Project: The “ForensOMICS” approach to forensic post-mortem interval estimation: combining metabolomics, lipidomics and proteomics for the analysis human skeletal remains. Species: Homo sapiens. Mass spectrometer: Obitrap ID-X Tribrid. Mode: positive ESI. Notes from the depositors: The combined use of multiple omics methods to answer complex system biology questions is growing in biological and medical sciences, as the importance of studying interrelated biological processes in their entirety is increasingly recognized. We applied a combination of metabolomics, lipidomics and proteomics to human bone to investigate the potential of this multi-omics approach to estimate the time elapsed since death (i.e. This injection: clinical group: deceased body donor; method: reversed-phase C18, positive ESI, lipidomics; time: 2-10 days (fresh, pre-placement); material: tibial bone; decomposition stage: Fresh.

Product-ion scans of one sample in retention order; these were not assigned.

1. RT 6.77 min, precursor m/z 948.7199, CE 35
dominant, > 50 %: m/z 133.0858
major, 15–50 %: m/z 113.0619,121.9592,146.8185,183.1470,195.9667,460.7891,723.2633,747.6382,932.6908

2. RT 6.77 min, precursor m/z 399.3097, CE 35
dominant, > 50 %: m/z 399.3091
major, 15–50 %: m/z 71.0854
minor, 4–15 %: m/z 67.0499,129.0552,133.8310,183.9546,223.7797,247.3061,296.2943,322.6771

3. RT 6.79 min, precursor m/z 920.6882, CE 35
dominant, > 50 %: m/z 133.0860,177.1124,284.2825,308.9418,602.3307,608.2991,727.5734,803.0298
major, 15–50 %: m/z 227.2825,233.8527

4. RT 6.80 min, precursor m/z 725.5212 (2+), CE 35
dominant, > 50 %: m/z 544.5068,668.4993,727.5731
minor, 4–15 %: m/z 133.0855,146.9814,147.3552,173.4568,177.1118,522.5244,727.0266

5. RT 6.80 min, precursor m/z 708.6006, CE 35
dominant, > 50 %: m/z 184.0749,495.2712
major, 15–50 %: m/z 185.0783,186.0794,383.1449,439.2078,551.3339,607.3968,663.4601
minor, 4–15 %: m/z 86.0970

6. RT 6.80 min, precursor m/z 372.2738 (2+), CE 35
dominant, > 50 %: m/z 372.2733
major, 15–50 %: m/z 173.4609,327.2021
minor, 4–15 %: m/z 133.0856,138.5296,147.3555,147.3653,147.3756,198.9681,252.1500

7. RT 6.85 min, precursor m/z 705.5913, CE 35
dominant, > 50 %: m/z 184.0748
minor, 4–15 %: m/z 86.0970,125.0007
trace, ≤ 4 %: m/z 705.5965

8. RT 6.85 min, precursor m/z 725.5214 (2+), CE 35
dominant, > 50 %: m/z 133.0858,173.4591
major, 15–50 %: m/z 147.3413,147.3512,147.3613,147.3716,177.1122
minor, 4–15 %: m/z 477.8188,591.1329,815.2075

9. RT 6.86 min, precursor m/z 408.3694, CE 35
dominant, > 50 %: m/z 89.0596,133.0859,195.1231
major, 15–50 %: m/z 80.9478,143.0829,175.0437,196.1260,241.2153,242.2188,250.1582

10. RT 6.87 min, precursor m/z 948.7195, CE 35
dominant, > 50 %: m/z 131.0203,133.0860,139.9628,147.0846,154.1429,160.8772,171.9461,192.2204,245.8791,525.6040

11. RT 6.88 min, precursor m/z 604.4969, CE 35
dominant, > 50 %: m/z 105.0005
major, 15–50 %: m/z 97.1009,136.0034,207.0099,232.0568,323.3426,489.3436

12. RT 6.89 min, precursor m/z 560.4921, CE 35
dominant, > 50 %: m/z 560.4926
trace, ≤ 4 %: m/z 89.0595,187.9441,256.7184,296.2141,403.4524,555.7009

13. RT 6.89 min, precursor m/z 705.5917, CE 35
dominant, > 50 %: m/z 184.0747
minor, 4–15 %: m/z 86.0970,125.0007,705.5968

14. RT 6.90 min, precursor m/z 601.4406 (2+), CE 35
dominant, > 50 %: m/z 133.0859
major, 15–50 %: m/z 173.4548,173.4649,177.1121,221.1384
minor, 4–15 %: m/z 117.0910,134.0892,417.2597,741.4650,877.6623

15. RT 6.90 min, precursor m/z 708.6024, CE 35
dominant, > 50 %: m/z 439.2077,495.2708,607.3968,663.4600
major, 15–50 %: m/z 184.0748,327.0810,383.1448,551.3334
minor, 4–15 %: m/z 185.0783,227.2023

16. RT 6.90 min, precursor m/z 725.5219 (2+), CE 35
dominant, > 50 %: m/z 133.0858,173.4560,177.1121
major, 15–50 %: m/z 173.4655,221.1387
minor, 4–15 %: m/z 199.1253,265.1640,717.0107,717.5126,1125.8179

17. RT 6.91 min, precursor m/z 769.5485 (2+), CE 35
dominant, > 50 %: m/z 133.0859,173.4642
major, 15–50 %: m/z 173.4548,177.1121,221.1384,341.3428,353.2191,769.5489,1212.8743
minor, 4–15 %: m/z 960.6008

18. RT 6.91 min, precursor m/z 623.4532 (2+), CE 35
dominant, > 50 %: m/z 133.0858,173.4615
major, 15–50 %: m/z 177.1121,262.2532,495.2672,518.4927
minor, 4–15 %: m/z 199.1256,439.2031,551.3301,579.3582

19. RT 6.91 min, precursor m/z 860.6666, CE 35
dominant, > 50 %: m/z 133.0858,184.0732
major, 15–50 %: m/z 177.1125,199.9849,205.2552,210.7683,221.1382,277.8292,354.7147,832.9120

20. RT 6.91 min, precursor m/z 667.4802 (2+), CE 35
dominant, > 50 %: m/z 173.4610
major, 15–50 %: m/z 133.0860,177.1122
minor, 4–15 %: m/z 147.5058,221.1390,283.2643,659.9680,669.4182,753.5778,791.1923

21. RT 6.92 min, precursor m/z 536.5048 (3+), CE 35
dominant, > 50 %: m/z 262.2533,518.4941
major, 15–50 %: m/z 299.0620
minor, 4–15 %: m/z 167.0555,250.2531,280.2639,344.9774,415.0380,500.4840,503.1089

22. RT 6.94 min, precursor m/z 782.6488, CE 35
dominant, > 50 %: m/z 184.0734,191.0380,275.1431,491.3747
major, 15–50 %: m/z 89.0594,128.0481,147.9998,153.0760

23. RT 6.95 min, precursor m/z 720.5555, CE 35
dominant, > 50 %: m/z 184.0748
major, 15–50 %: m/z 185.0783,186.0793
minor, 4–15 %: m/z 86.0970,125.0008,282.2807,720.5554
trace, ≤ 4 %: m/z 87.1002,104.1075,187.0818

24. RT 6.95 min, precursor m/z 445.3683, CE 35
dominant, > 50 %: m/z 165.0910,179.8922,445.3705
major, 15–50 %: m/z 164.1940,388.3883

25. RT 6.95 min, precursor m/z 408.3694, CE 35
dominant, > 50 %: m/z 89.0597,195.1227,196.1264
major, 15–50 %: m/z 71.0856,80.9478,90.9767,103.0388,133.0860,143.0730,152.1914

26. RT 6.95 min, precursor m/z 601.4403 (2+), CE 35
dominant, > 50 %: m/z 133.0859,173.4601
major, 15–50 %: m/z 134.0894,177.1122,221.1389,417.2608,506.3329,909.2192,923.6843,1057.6782

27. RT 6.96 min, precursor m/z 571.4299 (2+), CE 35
dominant, > 50 %: m/z 133.0858,173.4560,173.4658
major, 15–50 %: m/z 134.0892,177.1122,221.1386,372.2319,373.2336,555.4363,573.3636

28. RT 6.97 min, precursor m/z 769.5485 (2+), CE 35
dominant, > 50 %: m/z 133.0859,173.4592
major, 15–50 %: m/z 177.1122,221.1383,341.3410,385.3692,769.5512
minor, 4–15 %: m/z 184.0734,761.0335,1300.9238

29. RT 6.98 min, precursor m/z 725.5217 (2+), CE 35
dominant, > 50 %: m/z 133.0858
major, 15–50 %: m/z 173.4608,177.1122,221.1386,341.3420
minor, 4–15 %: m/z 147.3585,199.1252,309.1903,725.5211,960.5920

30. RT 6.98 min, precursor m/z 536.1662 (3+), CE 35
dominant, > 50 %: m/z 262.2533,299.0620,518.4939
major, 15–50 %: m/z 149.0449,173.4616,264.2689,281.0516,344.9773,415.0380,503.1088

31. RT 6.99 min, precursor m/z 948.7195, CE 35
dominant, > 50 %: m/z 133.0858,177.1122
major, 15–50 %: m/z 263.3010,265.1254,398.7202,409.0398,468.8975,680.3337,834.3326,859.7507

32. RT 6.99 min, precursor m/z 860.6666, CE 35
dominant, > 50 %: m/z 184.0734
major, 15–50 %: m/z 133.0858
minor, 4–15 %: m/z 177.1122,178.9740,184.9706,197.0922,412.3870,486.4340,733.6690,844.6437

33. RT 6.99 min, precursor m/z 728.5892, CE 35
dominant, > 50 %: m/z 184.0748
minor, 4–15 %: m/z 86.0970,89.0604,125.0007,712.5701
trace, ≤ 4 %: m/z 133.0868,134.0902,158.9799,177.1130,319.9153

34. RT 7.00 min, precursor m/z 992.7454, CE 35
dominant, > 50 %: m/z 133.0859,177.1123,976.7198
major, 15–50 %: m/z 107.0034,112.9374,151.1040,163.9106,308.0323,354.4183,502.5967

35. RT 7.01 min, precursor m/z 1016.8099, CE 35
dominant, > 50 %: m/z 107.0853,134.9630,301.2556,530.8354,935.2181
major, 15–50 %: m/z 99.1340

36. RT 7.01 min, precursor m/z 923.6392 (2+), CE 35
dominant, > 50 %: m/z 173.4609
major, 15–50 %: m/z 421.7863,1004.5936
minor, 4–15 %: m/z 193.1156,219.4091,331.2967,375.2390,484.4362,560.6260,644.4283

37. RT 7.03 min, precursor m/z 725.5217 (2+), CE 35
dominant, > 50 %: m/z 133.0859,173.4589
major, 15–50 %: m/z 177.1122,199.1251,221.1383
minor, 4–15 %: m/z 175.0965,385.3691,1004.6246,1081.8027,1212.8777

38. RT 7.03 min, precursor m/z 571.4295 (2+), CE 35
dominant, > 50 %: m/z 133.0858,173.4638
major, 15–50 %: m/z 134.0892,173.4547,177.1122,371.2281,372.2317,429.2637,555.4384,573.3660

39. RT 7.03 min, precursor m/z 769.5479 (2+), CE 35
dominant, > 50 %: m/z 133.0858,173.4652,177.1122
major, 15–50 %: m/z 173.4556,221.1387,341.3434
minor, 4–15 %: m/z 161.1175,769.5412,805.0402,1009.0670

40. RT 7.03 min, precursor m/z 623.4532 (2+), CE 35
dominant, > 50 %: m/z 133.0857,173.4633,498.4521
major, 15–50 %: m/z 147.3521,147.3615,147.3719,177.1123,221.1382,349.6424,898.7207

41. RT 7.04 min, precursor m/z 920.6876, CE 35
dominant, > 50 %: m/z 133.0859,247.8927,357.6606,626.1743
major, 15–50 %: m/z 119.9755,134.1169,142.9756,147.1333,151.1695,181.9377

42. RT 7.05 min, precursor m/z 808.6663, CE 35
dominant, > 50 %: m/z 184.0731,491.3753,493.3922,601.5182
major, 15–50 %: m/z 141.8163,308.3721,369.2248,390.7341,439.1389,808.6666

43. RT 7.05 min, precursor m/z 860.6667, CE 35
dominant, > 50 %: m/z 133.0857,184.0733
major, 15–50 %: m/z 177.1122,231.8950,256.9038,341.3427,404.1063,558.7381,629.8348,844.6418

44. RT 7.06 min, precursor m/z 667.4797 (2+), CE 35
dominant, > 50 %: m/z 173.4613
major, 15–50 %: m/z 133.0858,177.1122
minor, 4–15 %: m/z 134.0890,177.2541,201.3441,544.9113,856.3853,931.1937,1288.2328

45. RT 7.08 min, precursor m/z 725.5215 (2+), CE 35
dominant, > 50 %: m/z 133.0858,173.4603
major, 15–50 %: m/z 177.1122,221.1384
minor, 4–15 %: m/z 341.3419,666.4776,717.5069,725.5203,960.6018,1213.8729

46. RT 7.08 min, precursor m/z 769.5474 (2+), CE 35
dominant, > 50 %: m/z 173.4594,184.0734
major, 15–50 %: m/z 133.0858,177.1121,221.1383
minor, 4–15 %: m/z 185.0769,243.1522,341.3424,1048.6482,1386.7467

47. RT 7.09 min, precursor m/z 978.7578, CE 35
dominant, > 50 %: m/z 171.9423,194.8174,439.7435,511.1884,535.2294

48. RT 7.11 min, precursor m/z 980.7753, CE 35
dominant, > 50 %: m/z 109.1007,120.0254,153.9797,226.0893,255.9522,403.6713,935.0291

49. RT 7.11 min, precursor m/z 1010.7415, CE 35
dominant, > 50 %: m/z 1010.7349
major, 15–50 %: m/z 101.9931,134.0624,161.0589,215.1539,388.7847,507.3690,624.1539

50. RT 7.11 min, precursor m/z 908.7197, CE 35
dominant, > 50 %: m/z 95.0855,127.8609,133.0859,144.1808,148.1786,184.0728,342.8047,364.8810,571.7666,705.5237

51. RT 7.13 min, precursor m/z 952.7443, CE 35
dominant, > 50 %: m/z 95.0856,240.7543,338.8124,367.3057,391.3690,543.2971,952.7315
major, 15–50 %: m/z 109.1013,120.0061,184.0506

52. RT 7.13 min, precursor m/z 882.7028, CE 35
dominant, > 50 %: m/z 605.5517
major, 15–50 %: m/z 128.0700,169.8330,249.0671,261.0404,274.2576,600.3718,678.9467

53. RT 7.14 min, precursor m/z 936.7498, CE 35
dominant, > 50 %: m/z 109.1013,157.9995,169.0546,277.2172,523.2573,523.8870,555.3215,591.0300,620.8415,665.8424

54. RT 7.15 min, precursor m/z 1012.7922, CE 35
dominant, > 50 %: m/z 135.1003,215.8121,255.9689,269.9230,555.7939,628.7050,636.0032
major, 15–50 %: m/z 103.1015,109.1001,111.1523

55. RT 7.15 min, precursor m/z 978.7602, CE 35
dominant, > 50 %: m/z 107.0854,109.1012,116.0399,158.9123,168.9655,535.6508,538.0736,718.3715

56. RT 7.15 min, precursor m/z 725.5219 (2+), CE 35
dominant, > 50 %: m/z 133.0859
major, 15–50 %: m/z 173.4646,177.1122,221.1385
minor, 4–15 %: m/z 134.0893,173.4551,199.1256,717.5116,1125.8241,1257.9126

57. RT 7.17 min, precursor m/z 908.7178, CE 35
dominant, > 50 %: m/z 133.0860,221.1390,241.8268,300.7202,699.6216
major, 15–50 %: m/z 120.1368,176.8085,197.2205,228.9516,257.9823

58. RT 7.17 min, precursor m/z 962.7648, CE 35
dominant, > 50 %: m/z 97.1013,105.0697,119.0854,237.7768,277.2166,294.0723,488.7413,627.4650,754.8926,901.8372

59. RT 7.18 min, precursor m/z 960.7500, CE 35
dominant, > 50 %: m/z 103.9793,108.0502,122.8925,135.9444,212.0705,298.1922,331.2213,445.5222,455.6879,560.0509

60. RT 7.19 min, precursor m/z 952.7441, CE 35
dominant, > 50 %: m/z 133.0860,276.8811,443.8397,467.3376,573.4854,578.4863,597.7734,638.3260,671.7562
major, 15–50 %: m/z 222.0821

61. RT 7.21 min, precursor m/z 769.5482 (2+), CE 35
dominant, > 50 %: m/z 133.0859,184.0734
major, 15–50 %: m/z 173.4584,177.1122,221.1384
minor, 4–15 %: m/z 147.3546,185.0771,341.3426,761.5333,1301.9238

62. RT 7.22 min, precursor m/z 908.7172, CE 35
dominant, > 50 %: m/z 133.0857,177.1119,179.1965,187.0692,348.8138,402.7722,412.2118,412.2401,456.1174,505.0177

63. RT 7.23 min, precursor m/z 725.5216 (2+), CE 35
dominant, > 50 %: m/z 133.0858
major, 15–50 %: m/z 173.4556,173.4651,177.1122,221.1382,341.3421
minor, 4–15 %: m/z 353.2183,385.3681,717.5094,1093.6697

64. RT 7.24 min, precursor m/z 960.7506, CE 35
dominant, > 50 %: m/z 167.1283,182.9985,335.2488,337.7141,400.2151,404.8978,534.3339,692.1243
major, 15–50 %: m/z 100.0924

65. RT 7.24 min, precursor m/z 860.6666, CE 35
dominant, > 50 %: m/z 184.0734
minor, 4–15 %: m/z 124.9997,133.0858,177.1121,844.6388
trace, ≤ 4 %: m/z 205.8632,341.3420,346.1208

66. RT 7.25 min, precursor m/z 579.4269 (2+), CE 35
dominant, > 50 %: m/z 133.0858,173.4586
major, 15–50 %: m/z 134.0892,147.3512,147.3608,147.3710,177.1122,221.1386
minor, 4–15 %: m/z 199.1254,571.4185

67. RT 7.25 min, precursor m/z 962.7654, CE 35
dominant, > 50 %: m/z 108.9622,109.1011,135.1167,493.3174,533.2348,541.4858,813.6250,838.9346

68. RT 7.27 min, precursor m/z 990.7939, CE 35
dominant, > 50 %: m/z 115.9220,133.0864,243.0419,336.3689

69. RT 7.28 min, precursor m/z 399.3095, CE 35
dominant, > 50 %: m/z 399.3089
major, 15–50 %: m/z 296.2950
minor, 4–15 %: m/z 71.9882,129.0544,239.9316,247.8570,255.7610,306.9175,323.9120,345.8540

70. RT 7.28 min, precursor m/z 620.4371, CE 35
dominant, > 50 %: m/z 89.0596,133.0858,227.2009,603.4099,620.4419
major, 15–50 %: m/z 121.0647,170.7877,233.1898,239.1489,277.2168

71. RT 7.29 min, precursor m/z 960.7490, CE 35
dominant, > 50 %: m/z 105.0698,143.0178,214.8967,309.0877,312.1890,763.7772,893.9910
major, 15–50 %: m/z 103.0661

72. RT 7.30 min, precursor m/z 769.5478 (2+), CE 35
dominant, > 50 %: m/z 133.0859,173.4636
major, 15–50 %: m/z 173.4539,177.1122,184.0735,199.1254,221.1383,385.3680,769.5473
minor, 4–15 %: m/z 761.5359

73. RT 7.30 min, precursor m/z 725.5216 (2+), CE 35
dominant, > 50 %: m/z 133.0858,173.4602
major, 15–50 %: m/z 177.1122,718.0142
minor, 4–15 %: m/z 134.0897,221.1383,341.3433,670.0640,1248.6150,1258.9142

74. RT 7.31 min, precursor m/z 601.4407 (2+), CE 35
dominant, > 50 %: m/z 133.0858,173.4637,177.1123
major, 15–50 %: m/z 117.0909,173.4546,199.1257,221.1385,585.4474
minor, 4–15 %: m/z 178.1151,417.2620

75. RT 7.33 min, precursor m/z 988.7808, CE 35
dominant, > 50 %: m/z 177.9935,204.2561,208.9084,510.8544,522.4863,530.2670,549.0259,576.2550,578.6546,626.5745

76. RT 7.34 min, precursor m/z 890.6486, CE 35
dominant, > 50 %: m/z 264.2687
major, 15–50 %: m/z 548.5404,872.6441
minor, 4–15 %: m/z 252.2691,385.8215,517.9717,530.5297,559.0886,597.3403,688.6932

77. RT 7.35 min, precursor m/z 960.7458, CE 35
dominant, > 50 %: m/z 147.1873,154.1951,214.7904,276.3399,293.2108,416.6647,623.9017,631.4962,756.5507,859.6968

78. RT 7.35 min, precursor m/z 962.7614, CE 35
dominant, > 50 %: m/z 109.1012,141.9708,234.0870,248.9341,422.7891,596.2495,615.9571,654.7686,721.6913,755.4029

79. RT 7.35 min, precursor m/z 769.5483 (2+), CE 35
dominant, > 50 %: m/z 133.0859,173.4626,177.1122
major, 15–50 %: m/z 184.0734,199.1252,221.1385,341.3423,769.5495
minor, 4–15 %: m/z 309.1922,385.3704

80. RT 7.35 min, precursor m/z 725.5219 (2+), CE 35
dominant, > 50 %: m/z 133.0858,173.4582
major, 15–50 %: m/z 173.4680,177.1122,221.1383,341.3432
minor, 4–15 %: m/z 209.9801,313.5276,342.3453,940.5940

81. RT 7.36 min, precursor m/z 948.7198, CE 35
dominant, > 50 %: m/z 133.0859
major, 15–50 %: m/z 177.1122,200.8441,263.0423,386.3733,419.9174,656.9844,797.8984,829.3962,932.6917

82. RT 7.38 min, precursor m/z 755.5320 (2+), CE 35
dominant, > 50 %: m/z 146.9816,551.5034,573.4850,697.4777
major, 15–50 %: m/z 133.0857,173.4595,177.1119,369.3521
minor, 4–15 %: m/z 147.3603,441.2371

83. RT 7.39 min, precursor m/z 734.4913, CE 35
dominant, > 50 %: m/z 184.0734
minor, 4–15 %: m/z 86.0964,124.9999
trace, ≤ 4 %: m/z 734.4910

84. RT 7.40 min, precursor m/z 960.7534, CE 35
dominant, > 50 %: m/z 130.8698,148.9701,221.0733,241.9465,258.9164,269.8194,293.2112,378.4398,402.6592,508.3785

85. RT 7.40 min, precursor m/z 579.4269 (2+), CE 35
dominant, > 50 %: m/z 133.0859,173.4620
major, 15–50 %: m/z 177.1122,221.1384
minor, 4–15 %: m/z 161.3400,207.1018,253.1072,332.2768,410.9376,663.9630

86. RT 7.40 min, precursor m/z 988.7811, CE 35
dominant, > 50 %: m/z 154.1940,203.1054,230.7455,233.8181,260.7666,277.2159,324.7295,462.2014,502.8565,648.1902

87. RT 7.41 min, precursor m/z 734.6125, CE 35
dominant, > 50 %: m/z 184.0734
minor, 4–15 %: m/z 86.0964,124.9999
trace, ≤ 4 %: m/z 185.0768,186.0779

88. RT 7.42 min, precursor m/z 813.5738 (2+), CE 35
dominant, > 50 %: m/z 815.5579
major, 15–50 %: m/z 472.2505
minor, 4–15 %: m/z 173.4583,180.9572,184.0732,198.9678,531.3239,680.4686,710.4800,756.4848

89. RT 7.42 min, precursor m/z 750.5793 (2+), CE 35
dominant, > 50 %: m/z 173.4602,750.5798
major, 15–50 %: m/z 184.0732,530.5294,893.5458
minor, 4–15 %: m/z 283.2634,361.2751,548.5397,710.4804,721.0436

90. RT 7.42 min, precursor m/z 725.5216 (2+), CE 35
dominant, > 50 %: m/z 133.0859,173.4626,177.1122
major, 15–50 %: m/z 147.3418,147.3531,147.3625,221.1389,386.3720,727.0271,1258.9164

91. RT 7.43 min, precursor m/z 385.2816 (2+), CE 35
dominant, > 50 %: m/z 173.4645,376.2757,385.2823
major, 15–50 %: m/z 173.4550,198.9680,264.2685,324.3266,376.7769
minor, 4–15 %: m/z 180.9574,240.0311

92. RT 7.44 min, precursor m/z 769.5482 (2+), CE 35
dominant, > 50 %: m/z 133.0858,177.1122,769.5566
major, 15–50 %: m/z 173.4624,184.0732,221.1384,341.3425,710.4874,761.5338
minor, 4–15 %: m/z 283.1753

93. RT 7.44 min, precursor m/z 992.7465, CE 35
dominant, > 50 %: m/z 133.0858,177.1119,322.3361,360.3717,428.1024,566.1573,570.5208,753.5886,976.7208
major, 15–50 %: m/z 352.1544

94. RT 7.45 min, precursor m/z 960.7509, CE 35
dominant, > 50 %: m/z 107.0852,109.8516,180.0868,443.0971,616.9823,714.4988,789.0312,819.5764

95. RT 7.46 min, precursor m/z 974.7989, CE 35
dominant, > 50 %: m/z 599.5035,753.5895,893.7235
major, 15–50 %: m/z 101.0823,123.1383,133.1765,137.8515,139.8966,299.0555,611.4674

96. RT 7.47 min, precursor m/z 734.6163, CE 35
dominant, > 50 %: m/z 184.0733
minor, 4–15 %: m/z 86.0963,124.9997,185.0767,186.0777
trace, ≤ 4 %: m/z 89.0596,133.0859,495.2667

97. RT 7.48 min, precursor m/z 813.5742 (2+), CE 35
dominant, > 50 %: m/z 815.5579
major, 15–50 %: m/z 173.4606,472.2505
minor, 4–15 %: m/z 180.9572,184.0733,198.9678,531.3231,680.4692,710.4794,815.6296

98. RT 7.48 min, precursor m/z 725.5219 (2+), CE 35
dominant, > 50 %: m/z 133.0859,173.4582
major, 15–50 %: m/z 173.4676,177.1122
minor, 4–15 %: m/z 134.0893,221.1383,530.9872,727.0247,1101.8414,1212.8713

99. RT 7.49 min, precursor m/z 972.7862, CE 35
dominant, > 50 %: m/z 293.2117,599.5067,615.4965,875.7128
major, 15–50 %: m/z 158.8046,178.8433,182.9980,358.1866,365.4126,676.6904

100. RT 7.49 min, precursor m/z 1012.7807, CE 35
dominant, > 50 %: m/z 1012.7888
major, 15–50 %: m/z 121.1208,189.2289,192.1747,201.1647,217.0913,220.8522,393.4590,820.2460,876.3209
